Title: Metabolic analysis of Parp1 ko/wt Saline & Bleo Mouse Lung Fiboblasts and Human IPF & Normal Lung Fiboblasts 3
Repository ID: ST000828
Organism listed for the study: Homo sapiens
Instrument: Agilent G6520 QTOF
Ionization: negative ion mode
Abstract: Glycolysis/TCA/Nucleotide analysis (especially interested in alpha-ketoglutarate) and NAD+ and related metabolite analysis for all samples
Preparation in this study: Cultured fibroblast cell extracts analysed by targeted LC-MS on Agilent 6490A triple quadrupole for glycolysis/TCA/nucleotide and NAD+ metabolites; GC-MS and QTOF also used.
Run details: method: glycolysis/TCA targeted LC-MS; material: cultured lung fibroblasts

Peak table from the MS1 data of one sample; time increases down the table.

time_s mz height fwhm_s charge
1070 122.905 5.9e2 15 -
1071 200.984 1.2e3 8 -
1071 194.941 7.0e2 7 -
1071 177.037 5.8e2 13 -
1072 275.089 1.3e3 20 -
1073 115.002 7.9e2 25 -
1073 299.007 6.3e2 10 -
1074 420.998 6.7e2 18 -
1074 272.086 6.7e2 18 -
1074 233.921 6.6e2 9 -
1074 136.862 5.6e2 16 -
1076 176.982 1.1e3 27 -
1076 130.087 9.2e2 132 -
1076 607.066 6.5e2 14 -
1077 223.020 5.9e2 27 -
1077 146.041 5.8e2 7 -
1078 194.904 1.3e3 9 -
1078 324.945 1.3e3 7 -
1078 261.062 1.1e3 6 -
1078 156.934 9.5e2 17 -
1079 312.891 1.4e3 11 -
1079 78.958 1.1e3 15 -
1080 352.859 7.3e2 9 -
1081 157.124 1.4e3 10 -
1081 252.922 1.3e3 15 -
1081 281.247 1.1e3 87 -
1081 294.883 6.0e2 18 -
1081 236.904 6.0e2 10 -
1082 314.898 8.7e2 12 -
1083 198.918 1.1e3 15 -
1083 272.870 8.0e2 19 -
1083 291.030 6.8e2 17 -
1083 709.936 5.8e2 22 -
1084 170.901 1.2e3 23 -
1084 172.898 5.8e2 15 -
1085 236.021 1.4e3 10 -
1085 157.121 1.2e3 22 -
1085 307.086 1.0e3 6 -
1085 176.978 9.7e2 9 -
1085 172.894 6.2e2 9 -
1085 308.073 5.8e2 26 -
1087 299.003 9.4e2 46 -
1087 146.041 5.7e2 9 -
1089 307.081 9.3e2 18 -
1090 959.976 1.3e3 48 -
1090 132.938 7.9e2 5 -
1090 235.177 7.7e2 21 -
1090 581.953 6.7e2 38 -
1091 288.907 1.5e3 61 -
1091 209.932 6.1e2 26 -
1092 604.064 1.0e3 18 -
1093 241.216 9.3e2 30 -
1093 856.979 8.3e2 18 -
1093 909.057 5.7e2 41 -
1093 565.041 5.6e2 14 -
1095 249.034 1.5e3 8 -
1095 487.285 9.2e2 8 -
1095 248.040 7.3e2 10 -
1095 958.245 6.7e2 6 -
1096 325.016 1.1e3 12 -
1096 274.050 5.8e2 8 -
1097 991.282 8.0e2 13 -
1098 285.099 1.1e3 47 -
1098 132.936 9.6e2 7 -
1098 246.890 6.8e2 7 -
1098 339.032 6.2e2 20 -
1098 991.872 5.9e2 6 -
1099 261.058 1.3e3 22 -
1099 174.829 6.5e2 20 -
1099 116.071 5.9e2 37 -
1099 118.967 5.8e2 8 -
1100 208.071 6.8e2 34 -
1100 1007.988 5.8e2 18 -
1101 168.910 5.8e2 21 -
1103 196.903 6.9e2 4 -
1104 272.880 1.1e3 19 -
1104 137.891 7.6e2 19 -
1104 978.969 6.4e2 6 -
1104 194.045 6.1e2 8 -
1105 193.053 9.0e2 29 -
1105 153.871 6.8e2 8 -
1105 671.081 6.3e2 14 -
1105 687.054 6.3e2 16 -
1105 208.069 5.9e2 31 -
1106 284.266 9.9e2 106 -
1106 121.031 8.1e2 36 -
1106 235.179 6.2e2 19 -
1106 142.018 6.0e2 7 -
1107 633.124 1.4e3 16 1
1107 651.096 5.9e2 16 -
1108 176.984 1.1e3 30 -
1108 132.933 1.1e3 7 -
1109 305.065 1.6e3 11 -
1109 172.830 1.0e3 27 -
1109 176.891 7.0e2 5 -
1110 116.965 1.3e3 20 -
1110 650.100 5.9e2 15 -
1111 606.004 1.5e3 20 -
1112 195.905 8.4e2 25 -
1112 196.905 6.8e2 14 -
1112 1063.021 6.7e2 31 -
1113 178.842 1.2e3 19 -
1113 487.283 1.1e3 22 -
1113 325.016 8.8e2 38 -
1113 433.293 5.8e2 46 -
1113 581.961 5.8e2 11 -
1114 157.122 1.3e3 106 -
1114 601.318 8.1e2 20 1
1114 344.035 6.9e2 9 -
1115 305.059 7.4e2 4 -
1115 233.925 7.2e2 14 -
1115 209.936 5.8e2 8 -
1117 709.940 5.9e2 57 -
1117 909.053 5.6e2 52 -
1120 269.247 5.9e2 11 -
1122 495.111 1.2e3 16 -
1122 479.138 7.6e2 15 -
1123 346.121 7.6e2 16 -
1123 192.903 6.8e2 58 -
1124 235.178 7.0e2 19 -
1124 230.913 6.4e2 25 -
1124 1010.022 5.8e2 66 -
1125 94.979 6.8e2 47 -
1126 253.217 5.9e2 19 -
1126 250.974 5.6e2 10 -
1127 133.009 6.1e2 7 -
1127 156.944 6.0e2 7 -
1128 470.256 7.5e2 56 -
1128 581.959 6.7e2 10 -
1128 317.097 5.9e2 16 -
1129 171.100 7.8e2 76 -
1130 176.045 9.7e2 23 -
1131 176.983 1.2e3 48 -
1131 96.969 7.2e2 11 -
1132 487.283 1.0e3 38 -
1132 176.841 1.0e3 47 -
1132 274.050 8.3e2 44 -
1133 248.044 7.3e2 22 -
1133 134.969 6.0e2 10 -
1134 121.028 6.3e2 22 -
1134 174.829 6.2e2 15 -
1134 270.933 6.1e2 10 -
1134 235.178 5.7e2 8 -
1135 180.839 7.6e2 32 -
1136 289.067 6.7e2 9 -
1136 193.051 6.6e2 9 -
1137 192.957 1.3e3 52 -
1137 255.092 5.6e2 7 -
1139 827.984 1.2e3 175 -
1139 288.910 9.5e2 11 -
1139 982.433 7.0e2 10 -
1139 978.977 6.9e2 55 -
1140 274.052 6.2e2 13 -
1140 142.019 5.9e2 23 -
1140 299.077 5.7e2 13 -
1141 174.952 1.5e3 30 -
1141 194.904 9.6e2 10 -
1141 344.067 8.4e2 8 -
1141 156.945 6.1e2 12 -
1141 345.089 6.0e2 8 -
1141 155.946 5.8e2 22 -
1142 129.091 5.9e2 19 -
1142 248.886 5.8e2 18 -
1143 92.928 8.1e2 87 -
1143 193.055 6.7e2 6 -
1144 136.886 1.2e3 12 -
1144 513.297 6.6e2 11 -
1144 305.027 6.3e2 28 -
1145 180.837 9.2e2 18 -
1146 276.021 1.3e3 17 -
1146 299.003 7.0e2 20 -
1146 230.914 6.9e2 8 -
1146 94.982 6.0e2 12 -
1147 178.840 1.5e3 38 -
1148 959.978 1.1e3 60 -
1148 386.903 7.6e2 14 -
1149 152.938 1.1e3 26 -
1149 487.291 7.8e2 15 -
1149 253.213 5.6e2 6 -
1150 370.927 6.4e2 9 -
1151 896.021 1.3e3 28 -
1151 168.912 7.5e2 49 -
1151 581.952 7.2e2 11 -
1151 288.912 6.0e2 6 -
1151 176.044 6.0e2 5 -
1152 343.073 8.8e2 9 -
1154 693.970 5.6e2 19 -
1155 293.994 1.1e3 8 -
1155 284.268 8.9e2 19 -
1156 121.033 7.8e2 15 -
1156 96.969 7.7e2 25 -
1156 300.016 7.2e2 14 -
1156 254.965 5.6e2 12 -
1157 780.026 1.6e3 32 -
1157 134.037 1.3e3 15 -
1157 147.030 1.1e3 14 -
1157 234.995 6.4e2 14 -
1157 176.046 6.2e2 16 -
1158 196.036 1.5e3 20 -
1158 309.954 1.1e3 13 -
1159 301.011 1.4e3 23 -
1159 87.008 1.2e3 19 -
1159 179.029 1.1e3 16 -
1159 295.992 6.2e2 10 -
1160 742.062 1.1e3 17 1
1160 302.911 1.0e3 13 -
1161 171.136 7.9e2 54 -
1161 213.004 6.2e2 8 -
1161 425.090 5.8e2 20 -
1162 154.995 1.1e3 14 -
1162 273.001 1.0e3 13 -
1163 90.018 6.1e2 19 -
1164 411.075 1.0e3 18 -
1164 129.088 6.8e2 7 -
1165 206.966 1.4e3 16 -
1165 959.975 1.3e3 78 -
1165 85.029 1.1e3 21 -
1165 121.029 6.0e2 6 -
1165 489.280 5.7e2 8 -
1166 227.200 7.0e2 31 -
1166 601.006 6.6e2 13 -
1167 143.107 7.4e2 27 -
1167 179.024 6.8e2 6 -
1167 171.100 5.8e2 17 -
1169 616.981 1.5e3 17 -
1169 246.889 1.1e3 49 -
1169 194.945 5.6e2 17 -
1170 229.010 1.1e3 26 -
1170 709.938 6.3e2 15 -
1170 296.873 5.9e2 14 -
1171 403.000 1.0e3 9 -
1172 301.009 8.7e2 9 -
1172 330.911 6.7e2 43 -
1173 299.003 7.2e2 26 -
1173 233.926 6.5e2 6 -
1174 1080.008 7.6e2 202 -
1176 581.955 7.3e2 51 -
1176 270.883 5.7e2 20 -
1176 208.069 5.6e2 9 -
1178 285.100 1.1e3 66 -
1179 168.990 1.3e3 16 -
1179 116.969 1.2e3 138 -
1179 685.198 1.2e3 20 1
1179 194.904 7.6e2 13 -
1180 475.943 5.9e2 7 -
1180 308.978 5.9e2 7 -
1181 176.841 1.2e3 19 -
1181 248.886 8.7e2 6 -
1181 176.044 8.0e2 43 -
1181 156.943 6.9e2 6 -
1182 284.266 9.4e2 33 -
1183 248.042 6.2e2 18 -
1184 94.980 1.1e3 44 -
1184 439.966 6.9e2 10 -
1184 234.923 6.0e2 10 -
1185 234.919 7.6e2 8 -
1186 755.983 1.1e3 34 -
1187 227.203 7.0e2 10 -
1187 489.281 6.4e2 7 -
1188 230.913 9.2e2 26 -
1188 150.943 6.1e2 16 -
1188 257.818 5.9e2 16 -
1189 174.827 1.0e3 30 -
1189 171.100 7.0e2 25 -
1189 108.901 6.9e2 35 -
1189 235.182 5.7e2 6 -
1190 882.018 7.2e2 62 -
1190 470.253 7.1e2 27 -
1190 121.030 7.0e2 35 -
1192 996.286 7.6e2 16 -
1192 275.017 7.1e2 8 -
1193 270.934 8.8e2 31 -
1193 193.052 7.8e2 25 -
1193 270.878 5.7e2 7 -
1194 174.954 1.5e3 31 -
1194 166.973 8.6e2 17 -
1194 155.946 7.6e2 49 -
1194 982.400 5.6e2 14 -
1195 229.012 1.1e3 36 -
1196 235.178 6.3e2 13 -
1196 156.946 6.1e2 22 -
1196 1010.022 6.1e2 15 -
1197 256.235 1.2e3 8 -
1197 909.051 6.0e2 73 -
1197 978.971 5.9e2 27 -
1198 171.136 8.7e2 20 -
1198 193.049 7.7e2 12 -
1198 346.059 6.6e2 7 -
1198 170.903 6.1e2 14 -
1199 470.257 8.5e2 10 -
1200 345.088 5.8e2 25 -
1200 433.295 5.7e2 25 -
1201 305.019 6.8e2 8 -
1201 234.923 6.7e2 7 -
1202 403.994 1.4e3 10 1
1202 440.038 9.9e2 18 -
1202 424.977 8.6e2 20 -
1202 248.042 6.9e2 14 -
1202 501.945 6.5e2 17 -
1203 984.003 1.1e3 59 -
1203 478.990 9.8e2 18 -
1203 130.088 5.8e2 20 -
1204 152.939 8.0e2 19 -
1205 256.238 1.2e3 11 -
1205 176.045 7.0e2 8 -
1205 194.904 6.7e2 9 -
1206 499.953 9.5e2 19 -
1206 346.054 8.4e2 11 -
1206 503.994 8.0e2 11 -
1206 465.973 7.0e2 19 -
1206 521.934 6.7e2 21 -
1206 539.907 6.4e2 22 -
1207 537.908 1.2e3 20 -
1207 857.977 8.4e2 6 -
1207 115.075 7.9e2 35 -
1210 288.907 1.3e3 42 -
1210 441.127 1.0e3 22 -
1210 176.840 8.3e2 22 -
1211 176.041 8.4e2 10 -
1212 857.974 1.0e3 44 -
1212 1010.014 5.6e2 5 -
1213 219.561 8.7e2 20 -
1214 142.019 5.8e2 8 -
1215 156.988 1.5e3 12 -
1215 274.050 9.7e2 33 -
1215 325.016 9.3e2 26 -
1216 470.253 7.2e2 35 -
1216 253.214 5.6e2 41 -
1217 170.907 6.6e2 52 -
1218 330.907 7.7e2 14 -
1220 92.927 7.0e2 28 -
1220 152.939 6.2e2 9 -
1221 168.912 1.1e3 42 -
1221 1063.021 8.1e2 129 -
1221 234.918 7.4e2 10 -
1221 176.838 7.2e2 19 -
1221 235.176 6.0e2 12 -
1221 433.291 5.6e2 17 -
1222 115.075 6.1e2 28 -
1223 487.285 1.1e3 87 -
1223 156.943 6.2e2 24 -
1224 693.976 5.8e2 20 -
1225 270.880 6.8e2 14 -
1226 248.884 6.6e2 18 -
1226 227.201 6.3e2 16 -
1226 116.069 5.6e2 15 -
1227 116.972 7.4e2 12 -
1227 709.935 5.8e2 12 -
1227 978.980 5.7e2 27 -
1229 417.968 6.1e2 17 -
1230 216.051 9.8e2 14 -
1230 581.959 6.8e2 39 -
1231 303.054 1.5e3 17 -
1231 380.014 1.2e3 16 -
1231 406.954 8.6e2 17 -
1232 193.052 8.1e2 53 -
1232 431.948 7.2e2 18 -
1232 330.913 6.9e2 7 -
1232 343.067 5.7e2 19 -
1233 342.042 1.3e3 15 -
1233 157.122 1.2e3 120 -
1233 229.011 8.4e2 9 -
1233 171.135 8.3e2 34 -
1234 96.970 7.6e2 17 -
1234 360.018 6.3e2 15 -
1235 359.018 5.9e2 11 -
1236 322.065 8.0e2 18 -
1238 450.875 1.5e3 21 -
1238 378.943 1.3e3 17 -
1238 241.216 1.0e3 136 -
1238 398.953 6.6e2 13 -
1238 716.937 6.5e2 6 -
1239 377.947 9.2e2 18 -
1239 241.013 8.7e2 9 -
1239 434.901 8.6e2 21 -
1239 452.874 8.3e2 19 -
1239 299.005 7.3e2 42 -
1240 728.993 5.6e2 139 -
1241 336.896 6.8e2 33 -
1241 978.976 5.9e2 19 -
1241 308.977 5.9e2 19 -
1243 1010.022 6.5e2 62 -
1243 402.993 6.3e2 15 -
1244 248.881 6.6e2 21 -
1245 281.246 7.0e2 25 -
1245 206.865 5.6e2 13 -
1246 983.999 1.1e3 32 -
1246 284.269 9.9e2 6 -
1247 246.889 1.3e3 70 -
1248 116.070 6.5e2 8 -
1249 134.890 1.4e3 17 -
1249 192.902 9.7e2 13 -
1249 1063.013 7.3e2 19 -
1250 248.045 7.2e2 7 -
1250 287.909 7.1e2 20 -
1251 229.013 6.5e2 9 -
1252 156.946 5.6e2 24 -
1253 121.029 6.2e2 35 -
1254 176.982 1.1e3 19 -
1254 176.047 6.6e2 7 -
